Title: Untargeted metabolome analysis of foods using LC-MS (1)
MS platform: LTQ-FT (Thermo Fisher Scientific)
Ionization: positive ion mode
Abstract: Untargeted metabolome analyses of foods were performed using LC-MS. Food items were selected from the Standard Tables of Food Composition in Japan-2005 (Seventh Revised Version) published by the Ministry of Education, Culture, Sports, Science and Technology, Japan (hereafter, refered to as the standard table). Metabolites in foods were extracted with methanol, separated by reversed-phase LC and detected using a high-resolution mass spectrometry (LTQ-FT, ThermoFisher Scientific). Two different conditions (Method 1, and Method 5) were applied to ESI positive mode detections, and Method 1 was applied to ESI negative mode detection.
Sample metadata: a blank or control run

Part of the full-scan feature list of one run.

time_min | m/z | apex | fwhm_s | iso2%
40.07 | 690.550 | 4.8e3 | 17 | -
40.07 | 613.824 | 4.8e3 | 11 | -
40.11 | 789.197 | 3.8e3 | 17 | -
40.11 | 552.444 | 3.3e3 | 15 | -
40.11 | 424.959 | 2.8e3 | 13 | -
40.11 | 198.185 | 2.4e3 | 44 | -
40.21 | 516.971 | 3.5e3 | 903 | -
40.25 | 613.837 | 4.8e3 | 16 | -
40.25 | 394.611 | 2.5e3 | 55 | -
40.28 | 249.206 | 3.1e3 | 61 | -
40.31 | 690.531 | 4.9e3 | 12 | -
40.31 | 613.807 | 4.5e3 | 10 | -
40.35 | 552.423 | 3.0e3 | 18 | -
40.38 | 613.796 | 4.4e3 | 8 | -
40.38 | 789.159 | 3.1e3 | 10 | -
40.48 | 249.206 | 3.0e3 | 26 | -
40.52 | 613.818 | 4.7e3 | 21 | -
40.52 | 1381.042 | 2.6e3 | 44 | -
40.59 | 789.191 | 3.6e3 | 29 | -
40.63 | 325.210 | 2.3e3 | 48 | -
40.70 | 552.459 | 2.4e3 | 19 | -
40.74 | 613.839 | 5.0e3 | 42 | -
40.81 | 424.962 | 2.7e3 | 17 | -
40.91 | 690.547 | 4.9e3 | 23 | -
40.91 | 613.826 | 4.6e3 | 17 | -
40.95 | 789.213 | 3.8e3 | 36 | -
40.98 | 394.594 | 2.8e3 | 12 | -
40.98 | 266.232 | 2.5e3 | 29 | -
41.04 | 690.530 | 5.2e3 | 31 | -
41.11 | 789.163 | 3.0e3 | 13 | -
41.11 | 690.503 | 2.4e3 | 17 | -
41.15 | 552.428 | 3.6e3 | 48 | -
41.19 | 613.793 | 4.2e3 | 9 | -
41.19 | 552.415 | 2.9e3 | 9 | -
41.29 | 690.543 | 4.7e3 | 13 | -
41.33 | 249.206 | 3.2e3 | 35 | -
41.33 | 1381.030 | 3.0e3 | 15 | -
41.33 | 552.439 | 2.9e3 | 17 | -
41.33 | 394.601 | 2.6e3 | 44 | -
41.47 | 392.287 | 4.2e3 | 215 | -
41.50 | 613.808 | 5.1e3 | 44 | -
41.50 | 249.206 | 2.8e3 | 15 | -
41.50 | 424.952 | 2.5e3 | 25 | -
41.50 | 394.598 | 2.3e3 | 38 | -
41.54 | 690.532 | 5.3e3 | 27 | -
41.54 | 789.174 | 3.9e3 | 57 | -
41.54 | 394.595 | 2.9e3 | 21 | -
41.57 | 424.947 | 2.6e3 | 21 | -
41.57 | 1381.018 | 2.6e3 | 32 | -
41.61 | 613.834 | 4.4e3 | 17 | -
41.61 | 789.210 | 3.2e3 | 19 | -
41.61 | 518.461 | 2.8e3 | 894 | -
41.68 | 690.548 | 4.9e3 | 32 | -
41.71 | 552.448 | 3.5e3 | 28 | -
41.71 | 249.206 | 3.4e3 | 40 | -
41.71 | 394.606 | 2.8e3 | 34 | -
41.71 | 1381.051 | 2.7e3 | 30 | -
41.75 | 325.210 | 2.4e3 | 28 | -
41.75 | 266.232 | 2.3e3 | 32 | -
41.82 | 789.185 | 3.3e3 | 21 | -
41.82 | 552.437 | 2.7e3 | 32 | -
41.92 | 613.792 | 3.3e3 | 8 | -
41.92 | 789.158 | 2.8e3 | 11 | -
41.99 | 613.825 | 4.8e3 | 32 | -
42.03 | 424.959 | 2.7e3 | 30 | -
42.10 | 690.504 | 3.9e3 | 17 | -
42.10 | 198.185 | 2.5e3 | 51 | -
42.14 | 424.934 | 2.3e3 | 15 | -
42.14 | 394.582 | 2.3e3 | 8 | -
42.17 | 424.944 | 3.3e3 | 25 | -
42.24 | 516.971 | 3.6e3 | 368 | -
42.28 | 690.534 | 5.3e3 | 21 | -
42.28 | 613.811 | 5.1e3 | 13 | -
42.28 | 789.178 | 4.3e3 | 11 | -
42.28 | 424.950 | 3.2e3 | 23 | -
42.28 | 1381.007 | 2.9e3 | 51 | -
42.28 | 325.210 | 2.4e3 | 30 | -
42.28 | 502.208 | 2.3e3 | 36 | -
42.28 | 920.701 | 2.3e3 | 11 | -
42.35 | 249.206 | 3.0e3 | 11 | -
42.42 | 613.805 | 4.8e3 | 32 | -
42.45 | 249.206 | 3.8e3 | 9 | -
42.45 | 266.232 | 2.3e3 | 27 | -
42.60 | 690.497 | 2.5e3 | 9 | -
42.60 | 613.776 | 2.3e3 | 19 | -
42.67 | 613.833 | 3.6e3 | 17 | -
42.70 | 613.819 | 3.9e3 | 25 | -
42.70 | 424.956 | 2.3e3 | 23 | -
42.77 | 198.185 | 2.7e3 | 47 | -
42.81 | 613.797 | 5.5e3 | 13 | -
42.81 | 552.419 | 3.6e3 | 13 | -
42.81 | 394.590 | 3.0e3 | 17 | -
42.81 | 591.358 | 2.3e3 | 15 | -
42.91 | 424.940 | 2.4e3 | 19 | -
42.99 | 1381.028 | 2.7e3 | 15 | -
43.03 | 613.829 | 3.2e3 | 18 | -
43.07 | 424.955 | 3.1e3 | 15 | -
43.07 | 460.367 | 2.6e3 | 11 | -
43.10 | 613.836 | 4.6e3 | 16 | -
43.18 | 690.528 | 5.2e3 | 36 | -
43.18 | 552.426 | 3.2e3 | 29 | -
43.18 | 325.210 | 2.3e3 | 14 | -
43.21 | 789.170 | 3.6e3 | 29 | -
43.25 | 394.592 | 2.6e3 | 31 | -
43.25 | 198.185 | 2.5e3 | 25 | -
43.29 | 552.435 | 3.8e3 | 82 | -
43.40 | 1381.035 | 2.8e3 | 31 | -
43.40 | 266.232 | 2.4e3 | 57 | -
43.43 | 690.540 | 5.4e3 | 38 | -
43.43 | 613.816 | 5.2e3 | 31 | -
43.43 | 789.187 | 4.0e3 | 40 | -
43.43 | 690.514 | 2.8e3 | 38 | -
43.47 | 424.952 | 2.6e3 | 27 | -
43.51 | 690.550 | 4.4e3 | 22 | -
43.51 | 613.824 | 4.4e3 | 9 | -
43.51 | 552.444 | 2.5e3 | 18 | -
43.59 | 613.843 | 2.8e3 | 20 | -
43.59 | 325.210 | 2.6e3 | 54 | -
43.62 | 424.955 | 2.4e3 | 13 | -
43.66 | 613.776 | 4.1e3 | 25 | -
43.66 | 198.185 | 3.0e3 | 59 | -
43.74 | 249.206 | 3.1e3 | 82 | -
43.81 | 552.418 | 3.5e3 | 52 | -
43.85 | 613.797 | 5.0e3 | 11 | -
43.85 | 789.163 | 3.7e3 | 18 | -
43.85 | 424.941 | 3.2e3 | 18 | -
43.85 | 1381.002 | 2.7e3 | 56 | -
43.85 | 460.350 | 2.4e3 | 43 | -
43.92 | 392.287 | 4.3e3 | 184 | -
44.03 | 613.836 | 4.0e3 | 13 | -
44.03 | 249.206 | 3.0e3 | 13 | -
44.03 | 552.454 | 2.8e3 | 22 | -
44.07 | 690.510 | 4.0e3 | 13 | -
44.07 | 789.150 | 3.0e3 | 13 | -
44.18 | 394.586 | 2.5e3 | 49 | -
44.18 | 266.232 | 2.5e3 | 41 | -
44.25 | 696.436 | 5.6e3 | 16 | -
44.30 | 690.493 | 2.9e3 | 18 | -
44.30 | 613.764 | 2.7e3 | 18 | -
44.33 | 690.506 | 4.5e3 | 16 | -
44.33 | 613.786 | 4.3e3 | 18 | -
44.33 | 424.931 | 2.3e3 | 36 | -
44.41 | 552.410 | 2.6e3 | 43 | -
44.45 | 1380.988 | 2.8e3 | 30 | -
44.45 | 198.185 | 2.5e3 | 55 | -
44.48 | 690.519 | 5.3e3 | 21 | -
44.56 | 552.424 | 3.7e3 | 18 | -
44.68 | 613.811 | 5.4e3 | 43 | -
44.68 | 325.210 | 2.8e3 | 68 | -
44.71 | 690.543 | 5.5e3 | 34 | -
44.71 | 789.179 | 4.0e3 | 36 | -
44.71 | 552.433 | 3.7e3 | 34 | -
44.71 | 424.952 | 2.7e3 | 25 | -
44.71 | 266.232 | 2.4e3 | 75 | -
44.83 | 424.960 | 3.3e3 | 20 | -
44.83 | 481.132 | 2.6e3 | 1275 | -
44.86 | 249.206 | 2.9e3 | 18 | -
44.86 | 740.461 | 2.9e3 | 16 | -
44.90 | 690.516 | 5.4e3 | 18 | -
44.98 | 1381.025 | 2.7e3 | 45 | -
45.05 | 424.953 | 2.4e3 | 16 | -
45.05 | 394.600 | 2.4e3 | 18 | -
45.12 | 613.822 | 5.9e3 | 11 | -
45.12 | 690.548 | 5.4e3 | 11 | -
45.12 | 789.194 | 4.0e3 | 18 | -
45.12 | 424.959 | 3.3e3 | 14 | -
45.24 | 613.788 | 5.6e3 | 14 | -
45.24 | 690.506 | 5.5e3 | 18 | -
45.24 | 789.155 | 3.9e3 | 23 | -
45.24 | 552.410 | 3.8e3 | 11 | -
45.24 | 424.937 | 3.0e3 | 25 | -
45.24 | 394.582 | 2.9e3 | 13 | -
45.24 | 195.087 | 2.3e3 | 30 | -
45.28 | 789.142 | 3.9e3 | 21 | -
45.35 | 613.796 | 5.0e3 | 14 | -
45.35 | 690.517 | 4.8e3 | 14 | -
45.35 | 552.417 | 3.4e3 | 17 | -
45.35 | 394.586 | 3.1e3 | 34 | -
45.39 | 198.185 | 2.7e3 | 85 | -
45.39 | 1380.977 | 2.6e3 | 18 | -
45.43 | 613.782 | 4.1e3 | 10 | -
45.59 | 424.949 | 3.2e3 | 12 | -
45.63 | 613.805 | 5.5e3 | 12 | -
45.70 | 613.817 | 5.4e3 | 7 | -
45.70 | 789.188 | 3.9e3 | 18 | -
45.70 | 552.439 | 3.9e3 | 13 | -
45.70 | 424.956 | 3.5e3 | 9 | -
45.74 | 789.197 | 3.5e3 | 16 | -
45.81 | 690.527 | 5.4e3 | 35 | -
45.81 | 552.424 | 3.2e3 | 21 | -
45.85 | 430.243 | 2.9e3 | 19 | -
45.97 | 789.158 | 3.2e3 | 17 | -
45.97 | 613.788 | 3.1e3 | 17 | -
46.01 | 613.800 | 4.6e3 | 26 | -
46.13 | 249.206 | 2.9e3 | 32 | -
46.13 | 424.957 | 2.7e3 | 14 | -
46.17 | 552.441 | 3.3e3 | 23 | -
46.21 | 690.542 | 5.1e3 | 26 | -
46.21 | 613.824 | 4.5e3 | 18 | -
46.21 | 789.189 | 4.0e3 | 19 | -
46.21 | 552.434 | 3.4e3 | 16 | -
46.28 | 198.185 | 2.7e3 | 21 | -
46.36 | 613.807 | 5.3e3 | 21 | -
46.36 | 394.594 | 3.0e3 | 23 | -
46.40 | 613.779 | 4.4e3 | 18 | -
46.44 | 613.787 | 5.1e3 | 16 | -
46.44 | 789.141 | 4.0e3 | 14 | -
46.44 | 552.405 | 3.4e3 | 18 | -
46.44 | 249.206 | 3.1e3 | 38 | -
46.44 | 394.580 | 3.0e3 | 16 | -
46.44 | 424.931 | 3.0e3 | 16 | -
46.51 | 266.232 | 2.5e3 | 38 | -
46.55 | 249.206 | 3.7e3 | 13 | -
46.55 | 552.428 | 3.6e3 | 9 | -
46.55 | 394.595 | 2.8e3 | 13 | -
46.62 | 424.952 | 2.6e3 | 17 | -
46.66 | 613.816 | 5.4e3 | 17 | -
46.66 | 789.184 | 4.0e3 | 17 | -
46.66 | 552.436 | 3.7e3 | 20 | -
46.66 | 424.959 | 3.1e3 | 9 | -
46.69 | 690.549 | 5.6e3 | 11 | -
46.69 | 613.826 | 5.3e3 | 13 | -
46.69 | 789.199 | 3.8e3 | 11 | -
46.69 | 1381.045 | 2.7e3 | 11 | -
46.73 | 325.210 | 2.3e3 | 21 | -
46.73 | 266.232 | 2.3e3 | 19 | -
46.77 | 198.185 | 2.7e3 | 54 | -
46.87 | 690.519 | 5.7e3 | 23 | -
46.87 | 613.795 | 5.2e3 | 21 | -
46.87 | 424.940 | 2.7e3 | 45 | -
46.91 | 789.157 | 3.9e3 | 19 | -
46.91 | 552.417 | 3.2e3 | 23 | -
46.91 | 483.071 | 2.5e3 | 902 | -
46.91 | 394.588 | 2.5e3 | 27 | -
46.95 | 789.143 | 4.6e3 | 17 | -
46.95 | 552.407 | 4.0e3 | 12 | -
46.95 | 394.582 | 3.7e3 | 10 | -
46.95 | 424.934 | 3.4e3 | 15 | -
46.95 | 249.206 | 3.3e3 | 15 | -
46.95 | 502.189 | 2.3e3 | 15 | -
47.12 | 198.185 | 2.7e3 | 21 | -
47.15 | 249.206 | 2.9e3 | 15 | -
47.18 | 613.823 | 6.0e3 | 10 | -
47.18 | 460.367 | 2.6e3 | 10 | -
47.18 | 502.222 | 2.4e3 | 17 | -
47.22 | 394.605 | 3.2e3 | 21 | -
47.22 | 325.210 | 2.5e3 | 37 | -
47.25 | 613.813 | 5.6e3 | 21 | -
47.25 | 394.599 | 2.9e3 | 13 | -
47.25 | 1381.024 | 2.9e3 | 15 | -
47.25 | 502.211 | 2.3e3 | 10 | -
47.29 | 552.431 | 3.8e3 | 10 | -
47.29 | 424.950 | 3.1e3 | 10 | -
47.29 | 266.232 | 2.8e3 | 100 | -
47.36 | 198.185 | 2.5e3 | 38 | -
47.36 | 552.412 | 2.4e3 | 26 | -
47.39 | 613.789 | 3.5e3 | 17 | -
47.39 | 789.153 | 3.2e3 | 15 | -
47.43 | 690.522 | 5.5e3 | 12 | -
47.43 | 613.798 | 4.9e3 | 25 | -
47.43 | 789.165 | 4.3e3 | 8 | -
47.43 | 552.422 | 3.1e3 | 29 | -
47.43 | 394.593 | 2.9e3 | 38 | -
47.43 | 460.353 | 2.3e3 | 10 | -
47.46 | 424.944 | 2.6e3 | 21 | -
47.50 | 394.579 | 3.2e3 | 23 | -
47.50 | 424.930 | 3.2e3 | 13 | -
47.50 | 460.340 | 2.6e3 | 6 | -
47.50 | 1380.951 | 2.5e3 | 11 | -
47.53 | 424.955 | 2.7e3 | 28 | -
47.60 | 424.950 | 3.0e3 | 15 | -
47.60 | 394.597 | 2.9e3 | 13 | -
47.68 | 613.806 | 5.4e3 | 22 | -
47.68 | 789.177 | 3.7e3 | 20 | -
47.68 | 552.432 | 3.6e3 | 28 | -
47.68 | 502.214 | 2.4e3 | 20 | -
47.79 | 613.835 | 3.9e3 | 24 | -
47.83 | 690.546 | 5.5e3 | 37 | -
47.86 | 552.445 | 3.5e3 | 17 | -
47.86 | 424.961 | 2.8e3 | 8 | -
47.89 | 502.205 | 2.4e3 | 24 | -
48.00 | 552.412 | 2.6e3 | 13 | -
48.00 | 394.589 | 2.3e3 | 15 | -
48.04 | 394.607 | 2.6e3 | 19 | -
48.08 | 424.956 | 2.7e3 | 52 | -
48.11 | 690.522 | 5.1e3 | 17 | -
48.11 | 613.800 | 4.3e3 | 20 | -
48.11 | 552.422 | 3.2e3 | 19 | -
48.11 | 424.942 | 2.3e3 | 15 | -
48.15 | 552.439 | 3.4e3 | 28 | -
48.15 | 394.604 | 2.7e3 | 28 | -
48.18 | 690.533 | 5.5e3 | 11 | -
48.18 | 394.600 | 3.4e3 | 26 | -
48.26 | 249.206 | 3.8e3 | 48 | -
48.29 | 613.831 | 5.2e3 | 20 | -
48.33 | 690.556 | 5.3e3 | 20 | -
48.33 | 394.610 | 2.7e3 | 13 | -
48.33 | 325.210 | 2.5e3 | 63 | -
48.36 | 690.571 | 2.7e3 | 20 | -
48.44 | 613.813 | 3.5e3 | 26 | -
48.48 | 690.532 | 3.6e3 | 20 | -
48.51 | 552.446 | 3.4e3 | 22 | -
48.51 | 1381.057 | 2.8e3 | 26 | -
48.55 | 325.210 | 2.7e3 | 28 | -
48.58 | 552.416 | 2.3e3 | 15 | -
48.62 | 690.524 | 5.2e3 | 9 | -
48.62 | 552.426 | 3.3e3 | 9 | -
48.62 | 424.945 | 2.8e3 | 31 | -
48.62 | 460.356 | 2.3e3 | 11 | -
48.66 | 394.592 | 2.7e3 | 13 | -
48.87 | 690.542 | 5.4e3 | 22 | -
48.87 | 613.819 | 5.0e3 | 22 | -
48.87 | 789.190 | 3.9e3 | 22 | -
48.87 | 552.437 | 3.3e3 | 22 | -
48.87 | 1381.042 | 2.8e3 | 15 | -
48.87 | 424.955 | 2.6e3 | 24 | -
48.87 | 394.601 | 2.6e3 | 17 | -
48.95 | 613.834 | 4.2e3 | 29 | -
48.98 | 392.287 | 4.5e3 | 570 | -
48.98 | 552.451 | 2.7e3 | 31 | -
48.98 | 552.470 | 2.3e3 | 13 | -
49.02 | 249.206 | 3.5e3 | 16 | -
49.02 | 789.226 | 3.4e3 | 13 | -
49.06 | 690.570 | 5.5e3 | 14 | -
49.06 | 613.842 | 5.4e3 | 13 | -
49.06 | 789.212 | 3.7e3 | 16 | -
49.06 | 552.461 | 3.3e3 | 14 | -
49.06 | 1381.091 | 3.1e3 | 18 | -
49.06 | 394.616 | 2.8e3 | 7 | -
49.06 | 424.971 | 2.7e3 | 11 | -
49.13 | 552.480 | 3.3e3 | 14 | -
49.17 | 613.855 | 4.2e3 | 13 | -
49.21 | 690.586 | 5.9e3 | 20 | -
49.21 | 613.862 | 5.7e3 | 16 | -
49.21 | 394.628 | 3.2e3 | 20 | -
49.24 | 552.472 | 3.6e3 | 9 | -
49.36 | 789.212 | 3.9e3 | 11 | -
49.36 | 424.971 | 2.9e3 | 18 | -
49.36 | 1381.079 | 2.9e3 | 18 | -
49.40 | 249.206 | 3.8e3 | 28 | -
49.43 | 394.618 | 2.6e3 | 22 | -
49.57 | 613.863 | 5.3e3 | 10 | -
49.64 | 690.551 | 5.0e3 | 40 | -
49.64 | 613.832 | 4.1e3 | 21 | -
49.64 | 552.449 | 2.9e3 | 36 | -
49.64 | 424.964 | 2.3e3 | 29 | -
49.67 | 198.185 | 3.0e3 | 141 | -
49.74 | 266.232 | 2.5e3 | 33 | -
49.78 | 690.573 | 4.4e3 | 14 | -
49.78 | 424.971 | 2.5e3 | 17 | -
49.81 | 249.206 | 3.2e3 | 18 | -
49.81 | 198.185 | 2.9e3 | 25 | -
49.95 | 424.956 | 3.4e3 | 22 | -
49.95 | 460.366 | 2.5e3 | 8 | -
49.98 | 920.705 | 2.7e3 | 14 | -
50.01 | 394.596 | 2.8e3 | 33 | -
50.01 | 424.946 | 2.5e3 | 27 | -
50.08 | 690.567 | 4.8e3 | 29 | -
50.08 | 789.217 | 3.1e3 | 29 | -
50.12 | 266.232 | 2.3e3 | 33 | -
50.22 | 394.609 | 2.6e3 | 31 | -
50.25 | 613.826 | 5.4e3 | 19 | -
50.25 | 789.199 | 4.0e3 | 19 | -
50.25 | 249.206 | 3.5e3 | 41 | -
50.25 | 920.725 | 2.3e3 | 18 | -
50.36 | 198.185 | 2.8e3 | 18 | -
50.36 | 460.364 | 2.6e3 | 27 | -
50.40 | 690.538 | 5.9e3 | 25 | -
50.40 | 613.814 | 5.9e3 | 14 | -
50.40 | 552.442 | 3.8e3 | 44 | -
50.40 | 424.956 | 3.3e3 | 18 | -
50.40 | 325.210 | 2.4e3 | 25 | -
50.43 | 394.602 | 3.4e3 | 18 | -
50.43 | 920.710 | 2.3e3 | 27 | -
50.46 | 789.178 | 4.2e3 | 35 | -
50.46 | 552.433 | 3.6e3 | 25 | -
50.46 | 1381.026 | 3.2e3 | 41 | -
50.50 | 789.202 | 3.8e3 | 10 | -
50.50 | 325.210 | 2.5e3 | 8 | -
50.53 | 266.232 | 2.4e3 | 37 | -
50.56 | 249.206 | 3.4e3 | 17 | -
50.63 | 841.122 | 2.7e3 | 440 | -
50.63 | 483.070 | 2.7e3 | 295 | -
50.67 | 394.616 | 3.4e3 | 21 | -
50.67 | 198.185 | 2.3e3 | 13 | -
50.81 | 690.519 | 4.1e3 | 21 | -
50.81 | 613.796 | 4.1e3 | 12 | -
50.81 | 424.941 | 2.3e3 | 10 | -
50.84 | 424.966 | 3.5e3 | 14 | -
50.84 | 198.185 | 2.7e3 | 21 | -
50.84 | 460.375 | 2.3e3 | 37 | -
50.91 | 613.831 | 5.7e3 | 25 | -
50.91 | 690.554 | 5.2e3 | 14 | -
50.91 | 789.203 | 4.1e3 | 17 | -
50.91 | 552.447 | 3.3e3 | 21 | -
50.91 | 325.210 | 2.6e3 | 27 | -
50.91 | 424.961 | 2.5e3 | 23 | -
50.95 | 1381.070 | 3.1e3 | 38 | -
50.98 | 613.815 | 4.7e3 | 10 | -
51.02 | 502.231 | 2.6e3 | 40 | -
